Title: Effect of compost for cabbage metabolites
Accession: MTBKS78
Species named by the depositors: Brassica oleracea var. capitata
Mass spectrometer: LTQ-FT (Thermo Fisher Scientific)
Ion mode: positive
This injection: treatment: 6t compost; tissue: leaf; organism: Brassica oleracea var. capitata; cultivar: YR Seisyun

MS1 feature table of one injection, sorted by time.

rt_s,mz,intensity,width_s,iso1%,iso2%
881,223.523,1.4e4,25,-,-
881,223.520,1.3e4,14,-,-
881,324.207,9.4e3,23,-,-
881,469.340,8.7e3,82,-,-
881,811.455,8.1e3,21,-,-
884,189.018,9.4e3,27,-,-
888,541.280,1.4e4,13,-,-
890,385.102,2.0e4,11,-,-
890,385.096,1.9e4,11,-,-
890,471.089,1.1e4,9,-,-
890,482.097,8.9e3,11,-,-
890,117.590,7.9e3,38,-,-
892,499.116,3.6e4,11,-,-
892,482.083,2.9e4,17,-,-
892,482.075,2.7e4,13,-,-
892,484.085,1.6e4,9,-,-
897,195.087,7.4e3,22,-,-
899,319.140,9.2e3,11,-,-
901,536.197,2.3e4,8,37,-
901,812.417,1.1e4,25,-,-
903,220.117,2.7e4,10,-,-
908,1121.731,1.1e4,29,-,-
908,220.115,9.3e3,10,-,-
908,274.006,8.5e3,23,-,-
909,810.398,3.9e4,172,-,-
909,224.185,1.6e4,53,-,-
909,610.274,1.6e4,57,-,-
909,380.038,1.0e4,50,-,-
909,294.263,1.0e4,33,-,-
909,607.264,7.8e3,34,-,-
911,493.116,9.6e3,18,-,-
911,391.284,9.4e3,16,-,-
911,609.234,8.8e3,16,-,-
913,354.075,4.3e4,11,-,-
913,354.070,3.6e4,11,-,-
913,381.035,2.0e4,12,-,-
913,318.154,2.0e4,9,-,-
913,195.087,9.1e3,9,-,-
913,726.359,8.0e3,48,-,-
915,378.039,3.2e4,186,-,-
915,818.412,2.3e4,34,-,-
915,746.234,2.1e4,11,-,-
915,495.114,1.2e4,22,-,-
915,610.295,1.1e4,54,-,-
915,640.286,8.6e3,18,-,-
917,493.117,1.3e4,11,-,-
917,308.000,1.2e4,33,-,-
917,834.407,9.1e3,25,-,-
919,506.186,1.2e4,11,-,-
919,198.185,1.1e4,25,-,-
922,249.206,1.7e4,57,-,-
922,1119.647,1.1e4,98,-,-
922,503.186,1.0e4,15,-,-
922,1104.703,7.8e3,57,-,-
924,382.029,1.6e4,29,-,-
926,346.096,1.0e4,19,-,-
928,812.420,1.1e4,48,-,-
929,641.270,1.1e4,42,-,-
929,267.236,7.3e3,56,-,-
931,541.281,1.3e4,55,-,-
934,1146.752,2.8e4,91,-,-
934,382.029,1.6e4,30,-,-
936,811.401,2.5e4,53,-,-
936,309.997,1.1e4,44,-,-
938,195.087,1.1e4,26,-,-
938,239.212,7.6e3,15,-,-
940,274.006,1.1e4,24,-,-
940,229.154,1.1e4,15,-,-
940,304.646,7.6e3,65,-,-
942,381.035,2.3e4,40,-,-
942,1139.651,1.4e4,51,-,-
942,1495.778,1.1e4,39,-,-
942,607.264,8.7e3,9,-,-
944,198.185,1.2e4,29,-,-
944,224.184,1.1e4,9,-,-
947,470.356,2.1e4,96,-,-
949,266.232,4.5e4,107,-,-
949,405.197,9.8e3,170,-,-
949,195.087,9.8e3,13,-,-
951,540.612,4.5e4,98,-,-
951,188.020,1.0e4,22,-,-
951,1125.683,9.3e3,55,-,-
953,256.175,2.8e4,6,-,-
953,189.018,9.0e3,23,-,-
955,810.436,1.5e4,96,77,-
955,559.363,7.9e3,60,-,-
957,342.103,1.8e4,7,-,-
957,256.172,1.0e4,9,-,-
957,223.526,9.3e3,25,-,-
957,405.201,8.8e3,34,-,-
960,609.302,1.9e4,326,-,-
960,551.853,1.4e4,14,-,-
960,308.000,1.3e4,61,-,-
960,324.092,1.1e4,11,-,-
960,380.037,9.9e3,40,-,-
960,195.087,9.0e3,48,-,-
962,1147.756,2.1e4,58,-,-
962,224.185,1.5e4,22,-,-
962,324.207,1.2e4,40,-,-
964,819.413,8.6e3,27,-,-
